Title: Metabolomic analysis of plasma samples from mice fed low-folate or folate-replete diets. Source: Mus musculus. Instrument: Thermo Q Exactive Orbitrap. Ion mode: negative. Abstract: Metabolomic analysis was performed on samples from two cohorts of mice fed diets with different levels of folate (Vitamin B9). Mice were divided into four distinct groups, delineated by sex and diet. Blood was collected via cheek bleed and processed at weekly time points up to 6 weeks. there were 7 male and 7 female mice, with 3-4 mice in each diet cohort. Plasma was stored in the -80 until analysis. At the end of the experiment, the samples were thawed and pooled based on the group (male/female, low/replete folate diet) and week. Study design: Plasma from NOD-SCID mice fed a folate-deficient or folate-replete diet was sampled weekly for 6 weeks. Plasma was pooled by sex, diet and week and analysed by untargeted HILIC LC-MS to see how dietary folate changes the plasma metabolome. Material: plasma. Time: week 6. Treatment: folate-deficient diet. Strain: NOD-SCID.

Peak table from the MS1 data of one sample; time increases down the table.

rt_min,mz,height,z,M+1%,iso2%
9.52,245.013,1.3e5,-,-,-
9.52,391.104,1.3e5,-,-,-
9.52,267.073,8.4e4,-,-,-
9.52,479.924,7.5e4,-,-,-
9.52,273.008,6.4e4,-,-,-
9.52,918.062,5.2e4,-,-,-
9.52,357.940,4.4e4,-,-,-
9.54,212.835,2.9e5,-,-,-
9.54,173.046,1.5e5,-,-,-
9.54,819.564,1.3e5,-,-,-
9.54,243.018,1.1e5,-,-,-
9.54,123.993,7.3e4,-,-,-
9.54,404.105,6.4e4,-,-,-
9.54,409.100,5.6e4,-,-,-
9.54,141.092,5.1e4,-,-,-
9.56,278.043,1.9e5,-,-,-
9.56,293.082,1.8e5,-,-,-
9.56,266.088,1.7e5,-,-,-
9.56,216.831,1.2e5,-,-,-
9.56,164.000,1.2e5,-,-,-
9.56,418.097,6.7e4,-,-,-
9.56,294.180,6.3e4,-,-,-
9.56,488.106,6.0e4,-,-,-
9.56,425.040,4.2e4,-,-,-
9.56,418.114,4.1e4,-,-,-
9.56,607.108,3.8e4,-,-,-
9.58,214.833,3.0e5,-,-,-
9.58,206.011,1.0e5,-,-,-
9.58,401.947,8.0e4,-,-,-
9.58,419.958,7.2e4,-,-,-
9.58,305.012,4.2e4,-,-,-
9.58,310.997,4.2e4,-,-,-
9.58,460.026,3.9e4,-,-,-
9.60,202.120,1.1e5,-,-,-
9.60,218.011,7.8e4,-,-,-
9.60,299.970,6.4e4,-,-,-
9.60,298.973,5.0e4,-,-,-
9.60,359.120,4.9e4,-,-,-
9.60,232.131,4.9e4,-,-,-
9.60,300.025,3.9e4,-,-,-
9.62,145.051,3.0e5,-,-,-
9.62,222.044,1.5e5,-,-,-
9.62,453.928,8.6e4,-,-,-
9.62,231.063,7.3e4,-,-,-
9.62,116.929,7.1e4,-,-,-
9.62,314.041,7.0e4,-,-,-
9.62,313.052,5.1e4,-,-,-
9.62,220.808,4.2e4,-,-,-
9.62,508.005,3.9e4,-,-,-
9.62,172.831,3.8e4,-,-,-
9.64,170.046,1.4e5,-,-,-
9.64,170.834,7.1e4,-,-,-
9.64,844.577,6.6e4,-,-,-
9.64,293.099,6.1e4,-,-,-
9.64,232.083,4.2e4,-,-,-
9.64,218.811,4.1e4,-,-,-
9.64,168.837,3.9e4,-,-,-
9.66,225.100,2.9e5,-,-,-
9.66,298.990,5.9e4,-,-,-
9.66,313.114,5.8e4,-,-,-
9.66,364.081,5.5e4,-,-,-
9.66,118.981,4.6e4,-,-,-
9.66,299.098,4.3e4,-,-,-
9.66,325.079,4.2e4,-,-,-
9.66,148.992,3.8e4,-,-,-
9.68,193.036,1.7e5,-,-,-
9.68,144.067,1.7e5,-,-,-
9.68,265.020,1.0e5,-,-,-
9.68,166.030,9.3e4,-,-,-
9.68,342.099,6.4e4,-,-,-
9.68,227.794,6.3e4,-,-,-
9.68,301.059,4.9e4,-,-,-
9.68,207.037,4.1e4,-,-,-
9.70,324.094,4.0e5,1,15,-
9.70,208.935,2.6e5,-,-,-
9.70,243.063,9.6e4,-,-,-
9.70,161.057,7.0e4,-,-,-
9.70,103.004,4.0e4,-,-,-
9.70,321.131,3.8e4,-,-,-
9.72,261.073,1.0e5,-,-,-
9.72,86.025,9.3e4,-,-,-
9.72,181.062,4.9e4,-,-,-
9.72,297.083,4.8e4,-,-,-
9.72,136.992,4.4e4,-,-,-
9.74,239.065,2.2e5,-,-,-
9.74,199.073,1.8e5,-,-,-
9.74,272.087,1.6e5,-,-,-
9.74,319.028,1.3e5,-,-,-
9.74,232.047,5.3e4,-,-,-
9.76,251.032,2.4e5,-,-,-
9.76,204.052,1.5e5,-,-,-
9.76,446.153,1.3e5,-,-,-
9.76,329.031,9.3e4,-,-,-
9.76,307.115,5.2e4,-,-,-
9.76,183.103,5.0e4,-,-,-
9.76,275.024,4.1e4,-,-,-
9.76,136.041,4.0e4,-,-,-
9.76,231.982,3.9e4,-,-,-
9.78,126.003,4.1e5,-,-,-
9.78,139.007,3.2e5,-,-,-
9.78,265.083,2.2e5,-,-,-
9.78,238.109,1.2e5,-,-,-
9.78,286.912,1.1e5,-,-,-
9.78,77.029,1.0e5,-,-,-
9.78,253.042,6.5e4,-,-,-
9.78,433.058,5.1e4,-,-,-
9.78,229.072,4.6e4,-,-,-
9.78,180.031,4.2e4,-,-,-
9.80,74.025,4.0e5,-,-,-
9.80,355.979,2.0e5,-,-,-
9.80,288.106,1.9e5,-,-,-
9.80,235.067,1.6e5,-,-,-
9.80,239.141,1.2e5,-,-,-
9.80,337.968,1.2e5,-,-,-
9.80,210.932,1.1e5,-,-,-
9.80,144.028,1.1e5,-,-,-
9.80,279.000,9.4e4,-,-,-
9.80,173.057,8.2e4,-,-,-
9.80,182.013,8.2e4,-,-,-
9.80,279.998,7.1e4,-,-,-
9.80,234.922,6.8e4,-,-,-
9.80,145.992,6.7e4,-,-,-
9.80,308.043,6.6e4,-,-,-
9.80,236.106,6.2e4,-,-,-
9.80,315.124,6.0e4,-,-,-
9.80,255.039,5.5e4,-,-,-
9.80,288.910,4.9e4,-,-,-
9.80,221.155,4.8e4,-,-,-
9.80,538.004,4.1e4,-,-,-
9.82,282.008,1.7e5,-,-,-
9.82,292.892,1.1e5,-,-,-
9.82,233.925,9.7e4,-,-,-
9.82,292.085,8.8e4,-,-,-
9.82,340.068,8.3e4,-,-,-
9.82,148.062,7.8e4,-,-,-
9.82,175.062,7.7e4,-,-,-
9.82,72.009,6.0e4,-,-,-
9.82,302.056,5.8e4,-,-,-
9.82,208.009,5.7e4,-,-,-
9.82,144.016,4.5e4,-,-,-
9.82,168.014,4.4e4,-,-,-
9.82,107.039,4.0e4,-,-,-
9.82,238.040,4.0e4,-,-,-
9.84,219.993,2.0e5,-,-,-
9.84,301.114,2.0e5,-,-,-
9.84,483.138,5.1e4,-,-,-
9.84,284.990,5.0e4,-,-,-
9.84,465.305,3.9e4,-,-,-
9.84,140.036,3.8e4,-,-,-
9.86,382.101,3.0e5,1,16,-
9.86,337.079,1.0e5,-,-,-
9.86,397.989,9.9e4,-,-,-
9.86,191.057,9.7e4,-,-,-
9.86,189.041,9.2e4,-,-,-
9.86,260.078,7.4e4,-,-,-
9.86,488.163,6.2e4,-,-,-
9.86,354.153,6.1e4,-,-,-
9.86,323.096,5.9e4,-,-,-
9.86,273.071,5.3e4,-,-,-
9.86,279.085,5.2e4,-,-,-
9.86,342.141,4.7e4,-,-,-
9.86,199.098,4.2e4,-,-,-
9.88,404.003,9.2e4,-,-,-
9.88,326.026,7.7e4,-,-,-
9.88,293.043,6.1e4,-,-,-
9.88,299.057,5.3e4,-,-,-
9.88,131.077,5.2e4,-,-,-
9.90,151.057,4.1e5,-,-,-
9.90,299.104,1.8e5,-,-,-
9.90,321.086,1.7e5,-,-,-
9.90,203.057,7.2e4,-,-,-
9.90,169.025,7.1e4,-,-,-
9.90,343.078,5.8e4,-,-,-
9.90,103.053,5.7e4,-,-,-
9.90,205.072,5.5e4,-,-,-
9.90,277.145,4.5e4,-,-,-
9.90,166.023,4.1e4,-,-,-
9.90,214.035,4.0e4,-,-,-
9.92,129.033,3.7e5,-,-,-
9.92,102.056,3.2e5,-,-,-
9.92,168.028,2.7e5,-,-,-
9.92,107.067,1.9e5,-,-,-
9.92,321.096,1.3e5,-,-,-
9.92,131.078,9.3e4,-,-,-
9.92,315.082,8.9e4,-,-,-
9.92,320.012,7.9e4,-,-,-
9.92,562.185,7.5e4,-,-,-
9.92,133.046,6.7e4,-,-,-
9.92,408.021,6.4e4,-,-,-
9.92,494.177,5.6e4,-,-,-
9.92,344.121,5.6e4,-,-,-
9.92,365.059,4.5e4,-,-,-
9.92,295.068,4.2e4,-,-,-
9.92,198.865,4.0e4,-,-,-
9.94,343.124,3.8e5,-,-,-
9.94,349.138,3.0e5,-,-,-
9.94,177.041,3.0e5,-,-,-
9.94,385.177,1.9e5,-,-,-
9.94,371.120,1.6e5,-,-,-
9.94,365.106,1.5e5,-,-,-
9.94,516.205,1.3e5,1,26,-
9.94,568.246,1.1e5,-,-,-
9.94,175.086,1.1e5,-,-,-
9.94,151.063,1.0e5,-,-,-
9.94,327.109,5.8e4,-,-,-
9.94,327.156,5.1e4,-,-,-
9.94,582.256,4.9e4,-,-,-
9.94,381.080,4.4e4,-,-,-
9.96,157.062,1.3e5,-,-,-
9.96,393.149,1.3e5,-,-,-
9.96,269.076,9.7e4,-,-,-
9.96,132.080,9.6e4,-,-,-
9.96,309.081,8.5e4,-,-,-
9.96,356.040,8.2e4,-,-,-
9.96,387.141,7.2e4,-,-,-
9.96,343.112,6.4e4,-,-,-
9.96,321.143,5.6e4,-,-,-
9.96,267.012,4.8e4,-,-,-
9.96,568.199,4.6e4,-,-,-
9.96,546.249,4.6e4,-,-,-
9.96,178.060,4.5e4,-,-,-
9.96,452.028,3.9e4,-,-,-
9.97,348.055,4.3e5,1,10,-
9.97,125.900,3.2e5,-,-,-
9.97,426.032,9.4e4,-,-,-
9.97,249.008,5.5e4,-,-,-
9.97,214.069,4.3e4,-,-,-
9.99,156.031,1.0e5,-,-,-
9.99,212.045,9.2e4,-,-,-
9.99,267.073,8.8e4,-,-,-
9.99,305.087,5.9e4,-,-,-
9.99,230.046,4.8e4,-,-,-
9.99,203.068,4.7e4,-,-,-
10.01,283.105,4.3e5,1,13,-
10.01,306.077,2.6e5,-,-,-
10.01,236.063,1.7e5,-,-,-
10.01,300.050,1.6e5,-,-,-
10.01,185.057,1.4e5,-,-,-
10.01,242.997,1.4e5,-,-,-
10.01,155.035,1.2e5,-,-,-
10.01,339.094,9.3e4,-,-,-
10.01,111.045,5.6e4,-,-,-
10.01,302.035,5.5e4,-,-,-
10.01,329.109,4.5e4,-,-,-
10.01,363.133,3.9e4,-,-,-
10.03,357.140,1.2e5,-,-,-
10.03,379.122,1.1e5,-,-,-
10.05,131.035,3.3e5,1,9,-
10.05,142.051,3.1e5,-,-,-
10.05,334.119,1.1e5,-,-,-
10.05,218.067,7.8e4,-,-,-
10.05,186.041,4.8e4,-,-,-
10.05,181.012,4.2e4,-,-,-
10.07,115.004,1.2e5,-,-,-
10.07,119.030,1.1e5,-,-,-
10.07,222.036,8.2e4,-,-,-
10.09,92.048,3.6e5,-,-,-
10.09,182.044,3.1e5,-,-,-
10.09,297.071,2.2e5,-,-,-
10.09,119.017,1.9e5,-,-,-
10.09,199.016,1.1e5,-,-,-
10.09,139.045,1.1e5,-,-,-
10.09,320.092,9.1e4,-,-,-
10.09,342.074,6.3e4,-,-,-
10.09,311.007,5.9e4,-,-,-
10.09,251.004,4.5e4,-,-,-
10.09,200.057,4.1e4,-,-,-
10.09,198.018,3.9e4,-,-,-
10.09,356.101,3.8e4,-,-,-
10.11,133.028,4.3e5,-,-,-
10.11,136.038,3.5e5,-,-,-
10.11,388.984,1.6e5,-,-,-
10.11,194.906,1.5e5,-,-,-
10.11,292.061,1.4e5,-,-,-
10.11,154.013,1.3e5,-,-,-
10.11,479.158,1.0e5,-,-,-
10.11,174.997,4.2e4,-,-,-
10.11,194.005,3.9e4,-,-,-
10.13,137.037,9.3e4,-,-,-
10.13,624.148,7.4e4,-,-,-
10.13,331.037,6.4e4,-,-,-
10.13,272.884,4.9e4,-,-,-
10.13,383.974,4.5e4,-,-,-
10.13,177.021,3.9e4,-,-,-
10.15,286.003,6.9e4,-,-,-
10.15,335.063,5.0e4,-,-,-
10.15,466.961,4.1e4,-,-,-
10.17,326.962,1.9e5,-,-,-
10.17,248.984,1.4e5,-,-,-
10.17,240.001,1.1e5,-,-,-
10.17,207.831,1.1e5,-,-,-
10.17,254.034,9.8e4,-,-,-
10.17,212.963,9.6e4,-,-,-
10.17,78.959,6.3e4,-,-,-
10.17,404.939,4.5e4,-,-,-
10.17,74.025,4.3e4,-,-,-
10.17,290.100,4.2e4,-,-,-
10.17,343.996,3.9e4,-,-,-
10.19,192.989,1.2e5,-,-,-
10.19,154.999,7.5e4,-,-,-
10.19,294.766,5.0e4,-,-,-
10.21,467.142,5.6e4,-,-,-
10.23,208.935,2.6e5,-,-,-
10.23,268.087,9.1e4,1,22,-
10.23,234.922,9.0e4,-,-,-
10.25,146.046,4.4e5,-,-,-
10.25,164.057,2.5e5,-,-,-
10.25,286.912,1.5e5,-,-,-
10.25,233.925,1.4e5,-,-,-
10.25,156.944,1.3e5,-,-,-
10.25,210.932,1.1e5,-,-,-
10.25,288.909,7.0e4,-,-,-
10.25,316.982,6.1e4,-,-,-
10.25,220.937,5.1e4,-,-,-
10.27,174.955,2.6e5,-,-,-
10.27,155.947,1.9e5,1,17,-
10.27,277.057,8.8e4,-,-,-
10.27,411.090,5.0e4,-,-,-
10.27,197.958,5.0e4,-,-,-
10.27,284.137,4.6e4,-,-,-
10.29,312.061,6.1e4,-,-,-
10.29,116.960,4.8e4,-,-,-
10.31,173.958,3.8e5,1,17,-
10.31,256.094,1.6e5,-,-,-
10.31,318.069,1.5e5,-,-,-
10.31,377.205,9.3e4,-,-,-
10.33,166.015,2.8e5,-,-,-
10.33,112.041,1.6e5,-,-,-
10.33,122.025,1.5e5,-,-,-
10.33,503.162,9.2e4,-,-,-
10.33,190.019,9.1e4,-,-,-
10.33,253.033,4.4e4,-,-,-
10.33,275.102,3.9e4,-,-,-
10.35,357.105,3.0e5,1,15,-
10.35,185.057,2.4e5,-,-,-
10.35,210.029,1.8e5,-,-,-
10.35,140.966,5.0e4,-,-,-
10.35,141.067,5.0e4,-,-,-
10.35,134.961,4.7e4,-,-,-
10.35,363.984,4.3e4,-,-,-
10.35,340.051,4.2e4,-,-,-
10.37,203.068,2.4e5,-,-,-
10.37,232.011,9.3e4,-,-,-
10.37,133.015,7.7e4,-,-,-
10.37,78.959,7.5e4,-,-,-
10.37,243.099,7.0e4,-,-,-
10.37,175.025,6.8e4,-,-,-
10.37,296.039,5.5e4,-,-,-
10.37,163.025,4.9e4,-,-,-
10.37,155.066,3.9e4,-,-,-
10.39,193.036,3.7e5,-,-,-
10.39,225.050,1.0e5,-,-,-
10.39,325.114,6.5e4,-,-,-
10.39,250.008,4.9e4,-,-,-
10.41,188.940,1.0e5,-,-,-
10.41,328.982,1.0e5,-,-,-
10.41,206.047,6.7e4,-,-,-
10.41,140.978,5.0e4,-,-,-
10.41,396.866,3.9e4,-,-,-
10.43,73.030,3.9e5,-,-,-
10.43,258.921,2.6e5,-,-,-
10.43,251.004,2.1e5,-,-,-
10.43,257.925,7.0e4,-,-,-
10.43,222.008,6.7e4,-,-,-
10.43,139.002,5.8e4,-,-,-
10.43,222.916,4.1e4,-,-,-
10.43,260.918,3.9e4,-,-,-
10.45,99.009,2.7e5,-,-,-
10.45,180.959,5.6e4,-,-,-
10.45,398.973,4.4e4,-,-,-
10.47,292.892,2.6e5,-,-,-
10.47,310.903,1.8e5,-,-,-
10.47,122.968,9.8e4,-,-,-
10.47,370.870,6.0e4,-,-,-
10.47,293.892,5.7e4,-,-,-
10.47,313.932,5.4e4,-,-,-
10.47,206.950,4.6e4,-,-,-
10.47,327.033,4.3e4,-,-,-
10.47,311.902,4.1e4,-,-,-
10.49,205.833,2.8e5,-,-,-
10.49,336.899,2.1e5,1,25,18
10.49,194.940,1.4e5,-,-,-
10.49,228.932,9.2e4,-,-,-
10.49,260.024,9.2e4,-,-,-
10.49,258.039,5.3e4,-,-,-
10.49,259.921,5.3e4,-,-,-
10.49,114.902,4.8e4,-,-,-
10.49,294.889,4.1e4,-,-,-
10.49,94.978,4.0e4,-,-,-
10.49,312.012,3.9e4,-,-,-
10.49,234.933,3.9e4,-,-,-
10.51,162.961,1.4e5,-,-,-
10.51,358.881,9.6e4,1,35,18
10.51,134.973,9.2e4,-,-,-
10.51,280.903,7.3e4,-,-,-
10.51,335.903,5.4e4,-,-,-
10.53,276.932,1.1e5,-,-,-
10.53,298.914,9.8e4,-,-,-
10.53,156.955,7.0e4,-,-,-
10.53,204.914,6.9e4,-,-,-
